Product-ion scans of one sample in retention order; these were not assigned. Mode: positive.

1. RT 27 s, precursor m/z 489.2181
m/e = 86.0620; 132.0664; 179.0828; 195.0766; 196.0800; 213.0877; 223.0713; 224.0743; 232.1433; 260.1392; 294.1461; 295.1516; 322.1406; 323.1400
RelativeIntensity = 3; 20; 3; 56; 6; 4; 100; 18; 4; 3; 13; 2; 14; 2

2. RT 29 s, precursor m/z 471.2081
m/e = 132.0670; 161.0892; 166.0506; 181.0995; 195.0768; 196.0813; 223.0719; 224.0731; 232.1454; 276.1370; 294.1449; 295.1458; 322.1421; 323.1393; 468.2766
RelativeIntensity = 19; 2; 3; 2; 75; 7; 100; 16; 3; 3; 8; 5; 8; 3; 3

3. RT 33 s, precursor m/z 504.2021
m/e = 138.0225; 156.0337; 157.0350; 174.0438; 192.0548; 237.0906; 238.0935; 255.1014; 256.1053; 257.1019; 273.1115; 274.1164; 288.0554; 289.0606; 306.0658; 307.0688; 324.0752; 325.0795; 342.0891; 405.1303
RelativeIntensity = 15; 42; 3; 33; 14; 48; 4; 100; 8; 2; 42; 6; 16; 2; 39; 8; 36; 5; 2; 3

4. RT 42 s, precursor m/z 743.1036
m/e = 105.0709; 122.0572; 122.0949; 558.0289; 622.0303; 623.0280; 624.0326; 644.0095; 645.0206
RelativeIntensity = 17; 5; 18; 3; 100; 15; 5; 32; 6

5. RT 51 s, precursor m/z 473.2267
m/e = 70.0676; 116.0702; 120.0439; 122.0581; 161.0722; 166.0495; 195.0774; 196.0796; 213.0863; 223.0712; 224.0730; 232.1355; 294.1443; 295.1459; 322.1389
RelativeIntensity = 5; 11; 5; 5; 4; 5; 69; 5; 7; 100; 19; 3; 19; 5; 8

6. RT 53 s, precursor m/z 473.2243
m/e = 116.0697; 161.0679; 167.0827; 195.0759; 196.0790; 213.0875; 223.0713; 224.0737; 225.0718; 232.1453; 241.0829; 294.1438; 295.1445; 322.1374
RelativeIntensity = 13; 3; 2; 65; 4; 5; 100; 17; 2; 5; 3; 12; 2; 5

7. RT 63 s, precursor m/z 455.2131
m/e = 116.0685; 120.0417; 122.0581; 132.0642; 148.0416; 161.0742; 166.0515; 167.0812; 195.0770; 196.0770; 213.0865; 223.0710; 224.0729; 232.1392; 237.1257; 294.1401; 322.1422
RelativeIntensity = 6; 4; 9; 10; 4; 6; 4; 4; 86; 10; 7; 100; 15; 6; 6; 4; 6

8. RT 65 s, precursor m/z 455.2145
m/e = 116.0713; 122.0603; 132.0651; 179.0831; 195.0759; 196.0797; 223.0711; 224.0747; 237.1188; 294.1471; 322.1402
RelativeIntensity = 9; 4; 12; 5; 64; 7; 100; 17; 5; 6; 4

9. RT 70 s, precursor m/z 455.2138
m/e = 116.0704; 133.0771; 166.0506; 179.0829; 195.0763; 196.0804; 213.0894; 223.0717; 224.0750; 232.1422; 294.1450; 295.1463; 322.1423; 323.1411
RelativeIntensity = 15; 4; 4; 4; 79; 10; 2; 100; 16; 7; 12; 3; 6; 3

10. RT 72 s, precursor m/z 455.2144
m/e = 116.0705; 122.0584; 133.0747; 161.0705; 166.0486; 167.0825; 179.0799; 195.0765; 196.0797; 213.0857; 223.0710; 224.0743; 232.1428; 260.1399; 294.1464; 322.1373
RelativeIntensity = 9; 2; 2; 4; 3; 2; 2; 67; 6; 3; 100; 15; 4; 2; 8; 5

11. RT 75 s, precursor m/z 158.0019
m/e = 91.0534; 103.0548; 115.0548; 116.0519; 117.0688; 118.0688; 127.0556; 128.0513; 129.0562; 142.0637; 143.0735; 144.0817; 155.0594
RelativeIntensity = 4; 4; 21; 3; 25; 2; 6; 4; 3; 3; 36; 100; 12

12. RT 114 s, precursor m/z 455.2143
m/e = 116.0708; 161.0711; 179.0847; 195.0766; 196.0801; 223.0711; 224.0755; 232.1419; 294.1467; 322.1362; 323.1408
RelativeIntensity = 25; 3; 5; 67; 13; 100; 14; 9; 7; 11; 4

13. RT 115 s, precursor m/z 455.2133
m/e = 116.0696; 120.0456; 121.0735; 122.0616; 166.0482; 179.0799; 195.0765; 196.0809; 197.0804; 213.0847; 223.0712; 224.0739; 232.1451; 294.1423; 295.1438; 322.1396
RelativeIntensity = 14; 4; 6; 3; 3; 4; 79; 12; 3; 3; 100; 14; 7; 5; 3; 9

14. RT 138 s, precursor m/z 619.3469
m/e = 125.9904; 269.9378; 269.9987; 274.9293; 287.9483; 289.9437; 290.9254; 291.9391; 309.9533; 311.9479; 329.9572; 331.9535; 332.9398; 333.9507; 349.9649; 351.9614; 353.9559; 373.9635; 387.2037; 393.9704; 395.9695; 411.9814; 413.9783; 415.9721; 435.9800; 455.9881; 457.9818; 458.2768; 475.9951; 477.9910; 540.0079; 541.0090; 558.0179; 559.0247; 602.0251
RelativeIntensity = 3; 4; 2; 2; 3; 7; 2; 5; 2; 3; 3; 12; 2; 2; 3; 5; 5; 3; 4; 19; 3; 2; 11; 11; 2; 19; 5; 4; 18; 40; 100; 8; 30; 3; 2

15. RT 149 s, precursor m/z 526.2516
m/e = 116.0696; 120.0476; 129.0977; 147.1132; 169.0981; 232.1478; 237.0883; 238.1170; 266.1136; 276.0835; 284.1228; 294.1086; 295.1136; 336.2278; 364.2216; 365.1812; 366.1841; 381.2504; 393.1784; 394.1776; 409.2391; 508.2433
RelativeIntensity = 14; 4; 4; 5; 4; 4; 21; 4; 34; 4; 7; 100; 16; 4; 9; 30; 7; 12; 7; 4; 8; 4

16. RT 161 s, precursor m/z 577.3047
m/e = 84.0828; 116.0719; 128.0711; 129.1019; 147.0769; 147.1101; 155.0842; 155.1174; 161.0944; 173.0928; 183.1487; 201.1248; 211.1083; 211.1468; 225.1250; 226.1200; 229.1169; 230.1192; 234.1496; 244.1264; 261.1191; 281.1215; 299.1411; 303.0330; 314.1421; 317.1568; 331.1987; 338.1658; 358.1608; 432.2062; 481.2269; 482.2227; 534.2652; 561.2642
RelativeIntensity = 35; 40; 44; 100; 37; 27; 59; 31; 32; 40; 63; 38; 28; 34; 31; 32; 42; 82; 36; 30; 31; 28; 27; 28; 28; 28; 48; 51; 48; 31; 46; 40; 47; 31

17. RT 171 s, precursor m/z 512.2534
m/e = 74.0600; 84.0813; 86.0961; 101.0724; 102.0550; 116.0696; 129.0650; 129.1016; 130.1033; 142.1228; 143.1170; 147.0756; 157.0609; 169.1330; 173.1278; 175.0741; 187.1442; 188.1477; 199.0692; 209.0918; 215.1389; 217.0829; 226.1196; 227.0657; 244.1299; 245.0788; 245.1343; 263.1396; 286.1027; 287.1027; 332.1071; 337.1493; 355.1579; 391.2384; 401.1309; 419.1396
RelativeIntensity = 3; 4; 5; 9; 5; 3; 4; 38; 3; 11; 5; 6; 3; 3; 3; 5; 100; 12; 3; 4; 8; 4; 10; 3; 17; 4; 3; 18; 5; 3; 5; 3; 4; 4; 3; 8

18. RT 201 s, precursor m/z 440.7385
m/e = 72.0791; 86.0974; 103.0544; 110.0688; 116.0697; 120.0803; 129.1044; 147.1126; 153.0666; 159.0908; 170.0948; 171.0983; 173.1299; 175.0828; 175.1181; 183.1103; 187.1449; 201.1205; 217.0965; 217.1356; 218.1001; 229.0596; 229.1263; 231.1175; 241.1256; 244.0981; 245.0929; 245.1328; 246.0913; 257.1615; 262.1166; 263.1028; 267.1127; 274.1846; 300.1320; 375.2312
RelativeIntensity = 5; 11; 5; 11; 8; 100; 6; 5; 6; 8; 13; 5; 10; 6; 8; 5; 19; 5; 15; 8; 11; 6; 5; 5; 13; 5; 5; 5; 9; 5; 5; 5; 7; 5; 11; 11

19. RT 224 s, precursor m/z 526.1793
m/e = 369.1772; 387.1857; 388.1872; 405.1924; 423.2047; 467.1399; 485.1515; 486.1561; 487.1488; 503.1617; 504.1677; 505.1648; 506.1634; 521.1736
RelativeIntensity = 6; 9; 2; 11; 4; 4; 69; 17; 9; 100; 27; 13; 3; 6

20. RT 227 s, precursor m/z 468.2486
m/e = 116.0710; 159.0934; 225.1429; 271.1452; 283.1520; 285.1600; 286.1692; 313.1901; 343.1664; 344.1741; 345.1749; 347.1664; 466.2863; 468.2552
RelativeIntensity = 6; 4; 4; 9; 6; 29; 7; 4; 14; 100; 21; 4; 10; 7

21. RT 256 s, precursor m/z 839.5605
m/e = 86.0947; 185.1281; 187.1476; 199.1790; 215.1393; 216.1408; 227.1753; 286.1768; 287.1786; 298.2130; 310.2086; 328.2230; 371.2658; 381.2523; 399.2605; 400.2592; 423.2946; 441.3048; 442.3066; 467.3253; 484.3509; 485.3542; 494.3350; 495.3346; 512.3438; 513.3455; 514.3535; 524.3774; 597.4335; 598.4382; 607.4221; 608.4235; 625.4278; 626.4324; 627.4342; 839.5699
RelativeIntensity = 4; 4; 4; 4; 29; 5; 8; 23; 5; 12; 9; 35; 6; 18; 51; 11; 13; 14; 4; 4; 16; 5; 28; 7; 100; 30; 7; 4; 7; 4; 17; 7; 53; 13; 6; 6

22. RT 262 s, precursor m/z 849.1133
m/e = 271.0598; 272.0653; 309.0085; 310.0115; 327.0169; 328.0257; 345.0278; 346.0301; 363.0384; 364.0422; 444.0306; 444.5378; 462.9998; 464.2772; 472.0143; 578.7576; 579.0599; 580.0626; 581.0660; 597.0717; 598.0740; 599.0698; 600.0721
RelativeIntensity = 69; 12; 15; 4; 24; 6; 44; 7; 59; 6; 4; 3; 2; 3; 2; 2; 100; 32; 13; 75; 21; 5; 2

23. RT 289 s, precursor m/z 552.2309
m/e = 121.1032; 147.1166; 154.9330; 172.9412; 175.1461; 201.1639; 215.1848; 272.9950; 319.1662; 357.2714; 379.2562; 393.2168; 394.2172; 395.1282; 395.2253; 396.2278; 397.2316; 411.2215; 413.2366; 414.2411; 415.1396; 415.2393; 431.2474; 432.2523; 439.1478; 449.2664; 491.1793; 493.1922; 494.1980; 495.1974; 509.1880; 511.2033; 512.2050; 513.2017; 529.2154; 549.3463
RelativeIntensity = 2; 5; 2; 3; 3; 5; 4; 3; 2; 3; 2; 3; 4; 2; 70; 20; 4; 4; 100; 27; 2; 6; 38; 10; 2; 2; 3; 78; 23; 11; 3; 62; 21; 7; 3; 4

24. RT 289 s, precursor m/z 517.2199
m/e = 84.0826; 142.9383; 144.9342; 147.1123; 357.2845; 397.2706; 485.3769; 486.3625; 503.3864; 515.3245
RelativeIntensity = 6; 100; 5; 6; 5; 26; 30; 6; 8; 5

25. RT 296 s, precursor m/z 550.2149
m/e = 217.0374; 411.2237; 412.2273; 429.2315; 430.2329; 445.2307; 447.2428; 448.2474; 465.2490; 509.1883; 510.1993; 511.1959; 527.2007; 528.2076; 529.1962; 545.2041; 546.2085; 547.3216
RelativeIntensity = 6; 27; 16; 32; 8; 7; 78; 19; 5; 35; 9; 13; 100; 22; 16; 28; 7; 5

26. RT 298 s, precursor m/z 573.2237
m/e = 164.9247; 166.0854; 283.0634; 284.0658; 291.1661; 413.2306; 448.1384; 448.2413; 449.1430; 450.1480; 493.1920; 511.1870
RelativeIntensity = 3; 27; 18; 3; 2; 3; 100; 2; 29; 4; 3; 3

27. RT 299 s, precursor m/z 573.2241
m/e = 166.0867; 167.0895; 283.0624; 284.0605; 291.1691; 409.3059; 448.1401; 449.1402; 450.1369; 451.1541; 456.3520; 488.9933; 511.2062; 529.2188; 571.2543
RelativeIntensity = 27; 3; 11; 2; 6; 3; 100; 16; 4; 3; 6; 2; 3; 4; 5

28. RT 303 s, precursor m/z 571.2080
m/e = 283.0615; 374.1026; 388.1197; 402.1363; 405.1240; 431.0998; 446.1231; 447.1320; 448.1392; 449.1383; 450.1469; 571.2070
RelativeIntensity = 3; 3; 4; 5; 2; 5; 13; 100; 39; 13; 2; 23

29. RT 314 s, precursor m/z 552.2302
m/e = 107.0862; 135.1179; 147.1198; 161.1337; 201.1627; 319.1613; 323.1583; 337.1658; 357.2797; 358.2814; 393.2071; 395.2261; 396.2301; 397.2355; 399.1135; 411.2177; 413.2373; 414.2407; 415.2500; 431.2480; 432.2497; 449.2552; 475.1868; 493.1934; 494.1977; 495.1954; 511.2025; 512.2057; 513.2067; 515.1982; 529.2132; 530.2173; 531.2119; 547.2263; 548.2264; 549.1507
RelativeIntensity = 2; 3; 4; 2; 2; 3; 2; 3; 13; 4; 2; 72; 19; 4; 4; 4; 97; 28; 3; 31; 8; 7; 2; 79; 22; 8; 100; 27; 13; 3; 75; 21; 9; 20; 6; 3

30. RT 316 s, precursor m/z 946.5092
m/e = 141.0176; 147.0638; 195.1358; 203.1760; 215.1787; 321.2589; 339.2686; 340.2676; 357.2794; 358.2812; 359.2870; 375.2891; 423.3640; 424.3638; 425.3645; 441.3747; 442.3760; 599.3920
RelativeIntensity = 4; 3; 3; 4; 4; 2; 10; 3; 100; 30; 4; 12; 10; 5; 2; 10; 5; 3

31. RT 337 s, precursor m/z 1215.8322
m/e = 805.5276; 821.5227; 823.5400; 824.5432; 825.5480; 826.5471; 827.5347
RelativeIntensity = 2; 3; 100; 53; 15; 3; 2

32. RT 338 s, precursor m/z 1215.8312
m/e = 413.2672; 435.2487; 436.2556; 447.2415; 465.2549; 819.5098; 820.5129; 821.5208; 822.5240; 823.5229; 824.5250; 825.5236; 826.5248; 827.5250; 837.5266; 838.5206
RelativeIntensity = 2; 23; 5; 3; 2; 71; 85; 100; 44; 18; 7; 24; 11; 4; 3; 4

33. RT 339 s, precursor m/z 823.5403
m/e = 309.2574; 355.2651; 373.2737; 374.2775; 391.2806; 401.2514; 410.2580; 413.2656; 429.2398; 430.2438; 431.2387; 432.2367; 433.2770; 435.2481; 436.2573; 436.3409; 437.3456; 447.2466; 449.2573; 465.2524; 466.2563; 467.2582; 605.3848; 606.3989; 624.3672; 624.8716; 625.3751; 625.8604; 626.8849; 632.3549; 632.8576; 805.5220; 806.5293; 819.5010; 820.5103; 821.5227
RelativeIntensity = 20; 19; 36; 7; 11; 9; 5; 11; 77; 67; 35; 6; 11; 50; 11; 22; 7; 12; 9; 31; 9; 5; 6; 5; 21; 34; 15; 5; 6; 25; 8; 20; 14; 23; 50; 100

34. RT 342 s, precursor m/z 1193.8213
m/e = 411.2483; 413.2682; 414.2703; 431.2804; 803.5417; 804.5469; 805.5362
RelativeIntensity = 11; 100; 26; 4; 11; 5; 4

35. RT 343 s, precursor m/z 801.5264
m/e = 411.2510; 412.2546; 413.2635; 414.2666
RelativeIntensity = 100; 28; 10; 2

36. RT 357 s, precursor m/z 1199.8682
m/e = 415.2822; 416.2858; 417.2890; 433.2927; 434.2963; 807.5749; 808.5787; 809.5833
RelativeIntensity = 100; 27; 4; 14; 4; 23; 12; 4

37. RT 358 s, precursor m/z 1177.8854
m/e = 339.2689; 357.2794; 358.2828; 359.2859; 375.2897; 376.2932; 393.3006; 767.5826; 785.5930; 786.5964; 787.6005
RelativeIntensity = 6; 100; 27; 4; 20; 6; 3; 4; 19; 10; 3

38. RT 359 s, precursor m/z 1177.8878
m/e = 339.2692; 340.2723; 357.2801; 358.2831; 359.2861; 375.2902; 376.2934; 393.3006; 767.5834; 768.5872; 785.5935; 786.5974; 787.6004
RelativeIntensity = 9; 2; 100; 40; 5; 28; 7; 3; 4; 2; 22; 12; 3

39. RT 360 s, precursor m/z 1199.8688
m/e = 357.2797; 413.2672; 414.2712; 415.2828; 416.2863; 417.2897; 433.2935; 434.2975; 807.5748; 808.5793; 809.5818
RelativeIntensity = 2; 15; 4; 100; 27; 4; 13; 3; 19; 10; 3

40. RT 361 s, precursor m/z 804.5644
m/e = 355.2636; 357.2789; 358.2835; 410.2584; 411.2650; 413.2668; 414.2704; 415.2820; 416.2849; 433.2928
RelativeIntensity = 2; 13; 3; 3; 2; 100; 26; 37; 6; 5

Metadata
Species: Acinonyx jubatus
Acquired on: maXis
Treatment: diet transition phase 3
Method: C18 UHPLC, maXis Q-TOF, positive mode
Extract: 50% methanol
Material: feces
Data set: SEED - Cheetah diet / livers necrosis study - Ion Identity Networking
